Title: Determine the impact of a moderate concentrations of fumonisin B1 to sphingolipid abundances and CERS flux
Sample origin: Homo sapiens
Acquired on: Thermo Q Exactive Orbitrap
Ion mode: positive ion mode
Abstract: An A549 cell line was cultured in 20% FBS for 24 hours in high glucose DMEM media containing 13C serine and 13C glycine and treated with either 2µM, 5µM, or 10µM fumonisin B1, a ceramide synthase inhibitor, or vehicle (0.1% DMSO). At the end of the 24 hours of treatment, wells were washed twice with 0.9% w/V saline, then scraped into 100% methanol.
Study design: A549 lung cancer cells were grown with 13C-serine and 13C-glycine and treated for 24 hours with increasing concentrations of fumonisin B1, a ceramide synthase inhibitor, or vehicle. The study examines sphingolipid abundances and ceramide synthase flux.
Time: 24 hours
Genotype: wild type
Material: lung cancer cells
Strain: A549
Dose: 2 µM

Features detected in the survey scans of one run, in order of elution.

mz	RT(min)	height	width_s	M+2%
854.666	13.09	6.7e5	12	-
786.684	13.09	2.0e5	4	-
691.528	13.09	1.8e5	6	-
793.712	13.09	1.8e5	16	-
895.634	13.10	3.0e5	6	41
782.285	13.10	1.7e5	17	-
893.627	13.11	4.0e5	12	-
854.605	13.11	2.5e5	10	-
579.583	13.12	4.9e5	7	-
602.588	13.12	3.0e5	10	-
475.415	13.12	1.8e5	4	-
725.398	13.12	1.8e5	6	-
517.448	13.12	1.5e5	37	-
1130.297	13.13	2.8e5	10	-
896.590	13.13	1.4e5	6	-
548.505	13.14	1.2e6	5	-
830.710	13.14	2.9e5	6	-
832.717	13.14	2.6e5	5	-
920.646	13.14	1.8e5	13	-
725.532	13.14	1.5e5	21	-
553.460	13.15	2.1e5	5	-
974.752	13.15	2.0e5	5	62
794.644	13.15	3.1e5	7	-
745.595	13.15	2.7e5	8	-
642.580	13.15	1.4e5	5	-
904.681	13.16	1.5e5	12	-
915.666	13.17	1.6e5	9	-
633.487	13.18	8.0e5	5	-
861.683	13.18	6.6e5	8	78
822.600	13.18	4.2e5	8	45
595.531	13.18	3.8e5	6	-
712.589	13.18	3.4e5	6	-
494.530	13.18	3.2e5	5	-
820.665	13.18	3.1e5	5	82
836.722	13.18	1.6e5	5	-
575.503	13.18	1.4e5	13	-
1212.037	13.19	4.9e5	4	39
798.684	13.19	4.7e5	5	95
780.673	13.19	2.5e5	5	82
569.440	13.19	2.0e5	5	-
1207.081	13.19	1.5e5	3	-
828.706	13.20	2.0e5	4	-
832.623	13.20	1.7e5	6	-
628.604	13.21	1.0e6	6	42
811.668	13.21	9.1e5	6	-
668.596	13.21	4.4e5	5	47
659.598	13.21	3.7e5	11	-
880.621	13.21	1.9e5	12	-
586.466	13.21	1.5e5	6	-
864.647	13.22	1.7e6	9	-
646.614	13.22	7.3e5	5	43
872.652	13.22	2.7e5	8	-
738.735	13.22	2.1e5	8	-
804.590	13.23	5.2e5	6	-
1071.331	13.23	2.3e5	4	50
785.622	13.23	1.6e5	11	-
1070.330	13.24	2.1e5	5	-
788.654	13.25	4.2e5	9	-
880.680	13.25	3.0e5	10	-
846.678	13.25	1.6e5	8	-
846.601	13.25	1.4e5	5	-
683.598	13.26	1.8e5	5	-
881.625	13.26	1.7e5	10	-
855.685	13.27	1.8e6	8	12
824.619	13.27	8.8e5	5	94
622.605	13.27	4.4e5	6	-
640.615	13.27	1.8e5	5	-
602.490	13.27	1.6e5	21	-
532.466	13.27	1.5e5	25	-
839.688	13.28	1.4e6	6	-
686.573	13.28	2.5e5	5	-
754.693	13.28	1.9e5	12	-
870.740	13.28	1.6e5	17	-
654.598	13.29	7.5e5	6	-
378.212	13.29	2.7e5	309	-
399.251	13.29	1.7e5	59	-
871.658	13.29	1.5e5	6	-
1255.084	13.29	1.5e5	4	-
332.321	13.29	1.7e6	5	-
676.533	13.29	1.0e6	6	15
866.648	13.29	4.2e5	6	-
1490.253	13.29	3.3e5	5	38
637.572	13.29	2.8e5	5	-
338.342	13.29	2.2e5	66	-
869.657	13.29	2.1e5	7	-
1281.099	13.29	1.9e5	5	-
911.636	13.29	1.7e5	10	-
1293.176	13.29	1.7e5	3	-
686.202	13.29	1.4e5	10	-
1298.131	13.30	3.8e5	4	48
659.553	13.30	3.0e5	6	-
619.561	13.30	2.0e5	5	-
630.620	13.31	7.6e5	5	95
666.641	13.31	4.8e5	6	90
1488.245	13.31	2.1e5	6	-
804.650	13.31	2.0e5	9	-
618.619	13.31	1.6e5	5	-
1656.378	13.32	2.6e5	4	-
1678.363	13.32	2.3e5	5	-
867.652	13.32	2.2e5	6	-
